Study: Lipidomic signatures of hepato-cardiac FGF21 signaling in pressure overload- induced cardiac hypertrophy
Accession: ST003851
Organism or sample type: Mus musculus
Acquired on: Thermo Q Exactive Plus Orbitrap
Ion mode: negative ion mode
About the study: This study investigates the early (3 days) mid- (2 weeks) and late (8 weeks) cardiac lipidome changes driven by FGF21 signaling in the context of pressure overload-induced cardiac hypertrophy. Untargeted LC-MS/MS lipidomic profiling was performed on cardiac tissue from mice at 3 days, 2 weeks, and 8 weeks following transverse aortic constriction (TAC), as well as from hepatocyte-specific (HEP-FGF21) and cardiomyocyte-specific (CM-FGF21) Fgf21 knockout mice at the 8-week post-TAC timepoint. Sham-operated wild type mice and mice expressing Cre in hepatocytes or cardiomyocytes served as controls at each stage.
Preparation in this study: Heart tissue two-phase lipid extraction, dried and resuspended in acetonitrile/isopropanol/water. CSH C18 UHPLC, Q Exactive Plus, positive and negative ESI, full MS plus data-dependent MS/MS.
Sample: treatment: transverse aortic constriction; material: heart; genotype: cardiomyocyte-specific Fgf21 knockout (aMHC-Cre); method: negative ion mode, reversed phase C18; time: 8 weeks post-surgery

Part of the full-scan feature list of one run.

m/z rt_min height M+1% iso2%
859.5886 14.93 2.0e5 - -
214.8458 14.93 1.5e5 - -
207.8778 14.93 1.2e5 - -
212.8451 14.93 1.1e5 - -
333.8567 14.93 8.6e4 - -
742.6329 14.93 8.3e4 69 -
206.9878 14.93 6.1e4 - -
279.0064 14.93 6.0e4 - -
839.6202 14.93 5.9e4 - -
509.0245 14.93 5.8e4 - -
176.8583 14.94 2.7e5 - -
210.8480 14.94 2.6e5 - -
245.8947 14.94 1.7e5 - -
1395.9338 14.94 1.0e5 83 -
1040.8072 14.94 9.2e4 67 -
575.0532 14.94 7.0e4 - -
289.0118 14.94 7.0e4 - -
537.0182 14.97 7.0e4 - -
317.0067 14.97 6.3e4 - -
725.6421 15.01 2.6e5 56 -
473.2829 15.01 2.4e5 31 -
730.6195 15.01 1.9e5 - -
701.5846 15.02 7.0e4 - -
230.9870 15.02 6.1e4 - -
689.0639 15.02 5.8e4 - -
1469.9471 15.03 2.4e5 84 -
1027.8670 15.03 1.1e5 53 -
709.6472 15.03 8.8e4 - -
729.6160 15.05 3.5e5 - -
722.6676 15.05 1.5e5 50 -
649.0328 15.06 6.7e4 - -
481.0131 15.06 6.5e4 - -
685.0513 15.06 6.0e4 - -
717.0579 15.06 5.9e4 - -
178.8575 15.07 2.0e5 - -
687.0670 15.07 7.8e4 - -
582.5304 15.07 7.7e4 - -
245.0041 15.07 7.7e4 - -
563.0163 15.07 6.3e4 - -
541.0312 15.07 6.0e4 - -
589.0320 15.08 7.6e4 - -
623.0544 15.08 7.5e4 - -
301.0118 15.08 6.7e4 - -
367.0207 15.08 6.7e4 - -
537.0387 15.08 6.4e4 - -
655.0415 15.08 6.2e4 - -
230.9878 15.08 5.8e4 - -
748.4873 15.09 1.0e5 80 -
675.0476 15.09 8.0e4 - -
557.0255 15.09 7.0e4 - -
723.4984 15.09 6.8e4 - -
591.0479 15.09 6.6e4 - -
575.0162 15.09 6.6e4 - -
531.0473 15.09 6.5e4 - -
481.3329 15.09 5.9e4 - -
358.9956 15.09 5.8e4 - -
385.0114 15.09 5.8e4 - -
547.0216 15.11 7.9e4 - -
595.0228 15.11 6.6e4 - -
736.4881 15.12 7.1e4 84 -
507.0284 15.12 6.1e4 - -
210.8478 15.13 1.9e5 - -
218.8772 15.13 9.1e4 - -
413.0259 15.13 8.5e4 - -
445.0320 15.13 7.5e4 - -
477.0381 15.13 7.1e4 - -
299.1492 15.13 5.9e4 - -
435.0276 15.13 5.8e4 - -
859.5887 15.14 1.7e5 - -
176.8582 15.14 1.7e5 - -
1435.9665 15.14 9.0e4 91 -
601.0311 15.14 7.6e4 - -
248.9956 15.14 6.2e4 - -
587.0357 15.15 7.4e4 - -
216.8479 15.15 6.4e4 - -
193.9258 15.15 5.8e4 - -
158.8919 15.17 2.7e5 - -
307.0025 15.17 6.6e4 - -
569.0244 15.17 6.0e4 - -
176.8585 15.19 3.1e5 - -
244.8229 15.19 1.6e5 - -
201.8791 15.19 9.3e4 - -
199.8502 15.19 8.4e4 - -
164.8879 15.19 8.4e4 - -
182.8606 15.20 3.6e5 - -
333.8567 15.20 9.5e4 - -
230.9313 15.20 7.3e4 - -
332.9984 15.20 7.2e4 - -
172.8887 15.20 6.4e4 - -
839.6198 15.20 5.9e4 - -
162.8873 15.20 5.9e4 - -
245.8947 15.22 3.5e5 - -
244.8971 15.22 1.4e5 - -
206.8784 15.22 7.1e4 - -
209.8799 15.22 6.9e4 - -
210.8480 15.23 3.7e5 - -
203.8774 15.23 7.1e4 - -
335.8566 15.23 6.2e4 - -
176.8866 15.23 6.2e4 - -
499.0210 15.23 6.0e4 - -
218.8774 15.24 9.7e4 - -
1397.9492 15.24 5.9e4 118 -
1425.9732 15.25 1.4e5 35 -
212.9974 15.25 8.7e4 - -
174.9977 15.25 7.1e4 - -
673.4825 15.25 6.8e4 - -
661.0322 15.26 7.9e4 - -
503.0542 15.26 7.4e4 - -
389.0064 15.26 6.8e4 - -
541.0509 15.26 6.5e4 - -
641.0451 15.26 6.2e4 - -
655.0417 15.26 6.2e4 - -
607.0226 15.26 6.1e4 - -
585.0196 15.26 6.1e4 - -
320.9982 15.26 5.8e4 - -
509.0243 15.27 6.4e4 - -
176.9970 15.27 6.2e4 - -
709.6479 15.27 6.1e4 - -
411.0104 15.27 6.1e4 - -
1423.9663 15.28 3.0e5 95 -
431.0163 15.28 8.4e4 - -
605.0266 15.28 6.6e4 - -
724.4874 15.29 2.5e5 96 -
597.0559 15.29 8.1e4 - -
381.0202 15.29 8.0e4 - -
555.0294 15.29 7.7e4 - -
609.0387 15.29 7.6e4 - -
483.0090 15.29 7.2e4 - -
209.0034 15.29 6.8e4 - -
483.0457 15.29 6.3e4 - -
619.0422 15.29 6.3e4 - -
491.0534 15.29 6.2e4 - -
385.0315 15.29 6.1e4 - -
334.9978 15.29 6.0e4 - -
523.0601 15.29 5.8e4 - -
1471.9633 15.30 2.2e5 80 -
746.6153 15.30 1.7e5 - -
429.0370 15.30 7.8e4 - -
308.9981 15.30 7.6e4 - -
369.0362 15.30 7.6e4 - -
691.0425 15.30 7.1e4 - -
417.0009 15.30 6.6e4 - -
449.0071 15.30 6.1e4 - -
773.0456 15.30 5.8e4 - -
230.9881 15.31 9.3e4 - -
317.0070 15.31 8.5e4 - -
391.0024 15.31 6.1e4 - -
253.0103 15.31 6.0e4 - -
210.8478 15.32 1.6e5 - -
579.0279 15.32 9.3e4 - -
665.0443 15.32 7.4e4 - -
435.0276 15.32 6.7e4 - -
349.0135 15.34 8.1e4 - -
485.0248 15.34 7.3e4 - -
517.0313 15.34 7.2e4 - -
367.0041 15.34 7.1e4 - -
231.0047 15.34 7.0e4 - -
629.0254 15.34 6.7e4 - -
557.0255 15.34 6.5e4 - -
547.0587 15.34 6.4e4 - -
607.0415 15.34 6.4e4 - -
303.0075 15.34 5.9e4 - -
293.1797 15.35 1.4e5 - -
495.0289 15.35 8.5e4 - -
527.0351 15.35 8.5e4 - -
519.0269 15.35 7.7e4 - -
276.9916 15.35 6.6e4 - -
180.9907 15.35 6.4e4 - -
399.0269 15.35 6.1e4 - -
298.9962 15.35 6.0e4 - -
259.0010 15.36 1.2e5 - -
403.0215 15.36 6.7e4 - -
381.2326 15.36 6.7e4 - -
367.0204 15.36 6.2e4 - -
535.0223 15.37 6.9e4 - -
176.0706 15.38 1.1e5 - -
295.0013 15.38 6.2e4 - -
419.0330 15.39 9.3e4 - -
176.8583 15.40 3.2e5 - -
657.0571 15.40 5.9e4 - -
431.0328 15.40 5.9e4 - -
1199.8839 15.41 7.0e4 - -
610.5613 15.43 6.3e4 - -
220.1085 15.43 5.8e4 - -
637.5900 15.43 5.8e4 - -
862.6854 15.44 7.6e4 - -
746.6151 15.45 1.6e5 - -
363.0093 15.45 7.8e4 - -
582.5305 15.45 6.0e4 - -
709.6477 15.45 5.8e4 - -
771.0666 15.48 5.8e4 - -
158.8919 15.50 2.8e5 - -
199.8498 15.50 1.1e5 - -
199.8042 15.50 8.4e4 - -
396.1469 15.50 6.9e4 - -
162.8872 15.50 6.5e4 - -
161.8883 15.50 6.3e4 - -
293.1797 15.51 1.5e5 - -
232.9296 15.51 6.7e4 - -
747.6132 15.51 6.2e4 - -
415.0216 15.52 9.6e4 - -
245.0042 15.52 6.8e4 - -
509.0242 15.52 6.2e4 - -
537.0181 15.53 6.5e4 - -
1425.9824 15.55 1.8e5 100 45
725.4958 15.55 7.9e4 - -
575.0530 15.55 6.9e4 - -
169.0071 15.55 6.2e4 - -
397.0311 15.56 8.6e4 - -
212.9101 15.56 6.1e4 - -
681.0384 15.56 6.1e4 - -
631.0418 15.57 7.2e4 - -
559.0414 15.58 7.5e4 - -
230.9881 15.58 7.1e4 - -
435.0079 15.58 6.1e4 - -
725.9973 15.58 6.1e4 - -
347.0139 15.58 6.0e4 - -
321.0182 15.60 8.1e4 - -
274.9959 15.60 7.2e4 - -
643.0411 15.60 7.1e4 - -
607.0225 15.60 6.3e4 - -
509.0443 15.60 6.3e4 - -
208.9835 15.60 6.2e4 - -
641.0450 15.60 5.9e4 - -
487.0207 15.61 8.3e4 - -
503.0156 15.61 6.2e4 - -
236.9953 15.62 9.0e4 - -
651.0287 15.63 5.9e4 - -
373.0109 15.64 1.2e5 - -
453.0185 15.64 6.1e4 - -
401.0428 15.65 6.6e4 - -
541.0312 15.65 6.6e4 - -
505.0120 15.65 6.3e4 - -
181.8562 15.67 2.1e5 - -
212.8451 15.67 2.1e5 - -
211.8462 15.67 2.0e5 - -
166.0862 15.67 1.9e5 - -
213.8464 15.67 1.5e5 - -
216.8479 15.67 1.4e5 - -
334.8556 15.67 1.3e5 - -
233.8694 15.67 9.3e4 - -
159.0844 15.67 9.1e4 - -
365.0247 15.67 8.9e4 - -
234.8196 15.67 8.2e4 - -
167.8332 15.67 8.0e4 - -
565.0492 15.67 7.9e4 - -
479.0340 15.67 7.7e4 - -
547.0587 15.67 6.8e4 - -
531.0270 15.67 6.4e4 - -
194.8526 15.67 6.3e4 - -
597.0190 15.67 6.2e4 - -
230.1030 15.67 6.0e4 - -
661.0322 15.67 5.9e4 - -
179.8560 15.68 3.0e5 - -
244.8229 15.68 2.7e5 - -
163.8391 15.68 2.6e5 - -
240.8250 15.68 2.4e5 - -
165.8362 15.68 2.1e5 - -
243.9529 15.68 1.6e5 - -
189.8605 15.68 1.2e5 - -
173.1002 15.68 1.1e5 - -
335.8567 15.68 8.5e4 - -
332.8559 15.68 7.0e4 - -
195.0066 15.68 6.6e4 - -
525.0559 15.68 6.0e4 - -
267.1354 15.68 5.9e4 - -
333.8567 15.71 1.2e5 - -
283.0013 15.71 1.1e5 - -
175.0866 15.71 8.3e4 - -
155.8644 15.71 7.3e4 - -
657.0570 15.71 6.9e4 - -
667.0609 15.71 5.9e4 - -
165.0658 15.71 5.9e4 - -
367.0205 15.71 5.9e4 - -
220.1086 15.72 6.8e4 - -
1027.8676 15.72 6.1e4 - -
287.0326 15.72 6.0e4 - -
201.8472 15.73 6.7e4 - -
199.8502 15.75 1.6e5 - -
191.0817 15.75 8.7e4 - -
228.1350 15.75 6.1e4 - -
1226.9112 15.75 5.9e4 - -
331.0029 15.76 6.6e4 - -
230.9873 15.76 6.2e4 - -
591.0284 15.76 6.0e4 - -
160.8851 15.79 1.4e5 - -
230.9312 15.80 8.2e4 - -
238.9321 15.80 6.6e4 - -
235.9306 15.80 6.4e4 - -
693.0386 15.80 6.1e4 - -
271.0212 15.80 5.9e4 - -
843.5938 15.80 5.8e4 - -
158.8919 15.81 3.2e5 - -
860.5916 15.81 6.5e4 - -
335.0141 15.81 5.9e4 - -
162.8872 15.81 5.9e4 - -
1427.9970 15.83 9.6e4 79 -
230.9881 15.84 7.6e4 - -
187.0966 15.84 5.9e4 - -
180.9908 15.84 5.8e4 - -
1455.0151 15.86 7.5e4 - -
235.1449 15.88 9.7e4 - -
1480.0274 15.88 8.0e4 85 -
603.0476 15.92 5.8e4 - -
599.0351 15.93 6.2e4 - -
633.0375 15.94 6.8e4 - -
358.9956 15.94 5.8e4 - -
385.0315 15.94 5.8e4 - -
325.1810 15.95 2.4e5 - -
453.0183 15.95 6.3e4 - -
449.0238 15.97 6.2e4 - -
201.8582 15.98 1.5e5 - -
186.1126 16.01 3.9e5 - -
168.8351 16.01 3.7e5 - -
161.9124 16.01 3.6e5 - -
165.8362 16.01 3.6e5 - -
214.8458 16.01 3.3e5 - -
172.8291 16.01 3.1e5 - -
218.8750 16.01 3.1e5 - -
199.8502 16.01 2.9e5 - -
173.8813 16.01 2.9e5 - -
209.8798 16.01 2.9e5 - -
206.8784 16.01 2.9e5 - -
150.8883 16.01 2.5e5 - -
203.8774 16.01 2.4e5 - -
336.8563 16.01 2.4e5 - -
242.9057 16.01 2.1e5 - -
189.8604 16.01 2.0e5 - -
242.8234 16.01 1.9e5 - -
239.8681 16.01 1.8e5 - -
199.8482 16.01 1.6e5 - -
249.8919 16.01 1.6e5 - -
153.8673 16.01 1.5e5 - -
191.8576 16.01 1.4e5 - -
172.8308 16.01 1.3e5 - -
167.8332 16.01 1.2e5 - -
247.8988 16.01 1.2e5 - -
234.8196 16.01 1.2e5 - -
177.9074 16.01 1.2e5 - -
201.8472 16.01 1.2e5 - -
330.8576 16.01 1.2e5 - -
236.8685 16.01 1.1e5 - -
197.9056 16.01 1.1e5 - -
382.1315 16.01 1.0e5 - -
220.8725 16.01 1.0e5 - -
155.8644 16.01 1.0e5 - -
258.9009 16.01 9.6e4 - -
237.8674 16.01 9.5e4 - -
222.8736 16.01 9.2e4 - -
152.8853 16.01 8.9e4 - -
230.1030 16.01 8.9e4 - -
338.8581 16.01 8.5e4 - -
224.8707 16.01 8.3e4 - -
533.0427 16.01 7.4e4 - -
327.1916 16.01 6.9e4 - -
451.0028 16.01 6.4e4 - -
235.8678 16.01 6.2e4 - -
363.0294 16.01 6.0e4 - -
164.9957 16.01 5.8e4 - -
218.8773 16.04 1.8e5 - -
248.8257 16.04 1.5e5 - -
156.0654 16.04 1.5e5 - -
467.0339 16.04 6.6e4 - -
459.0277 16.04 6.5e4 - -
212.9102 16.04 5.9e4 - -
353.0048 16.04 5.9e4 - -
707.0543 16.04 5.9e4 - -
152.9101 16.04 5.8e4 - -
193.0974 16.05 6.8e4 - -
395.0354 16.05 5.8e4 - -
158.8918 16.07 2.1e5 - -
166.0498 16.07 6.4e4 - -
160.9726 16.07 6.2e4 - -
679.0596 16.10 6.2e4 - -
215.0820 16.10 5.9e4 - -
176.9970 16.13 7.1e4 - -
351.0092 16.14 1.1e5 - -
541.0510 16.14 6.1e4 - -
423.0083 16.15 8.5e4 - -
279.0064 16.15 6.3e4 - -
843.5938 16.15 6.0e4 - -
623.0345 16.15 5.9e4 - -
158.8919 16.17 3.0e5 - -
269.0021 16.17 6.1e4 - -
435.0078 16.17 5.9e4 - -
235.9306 16.18 8.2e4 - -
230.9879 16.18 6.4e4 - -
221.1290 16.22 2.9e5 - -
581.5271 16.22 1.8e5 - -
253.1194 16.22 1.5e5 - -
221.0926 16.22 6.6e4 - -
747.6177 16.22 6.5e4 - -
194.0814 16.22 5.8e4 - -
231.1136 16.22 5.8e4 - -
189.0660 16.25 6.6e4 - -
435.0277 16.25 6.2e4 - -
433.0120 16.26 9.1e4 - -
267.0064 16.26 7.3e4 - -
151.0500 16.28 6.1e4 - -
230.9882 16.29 7.0e4 - -
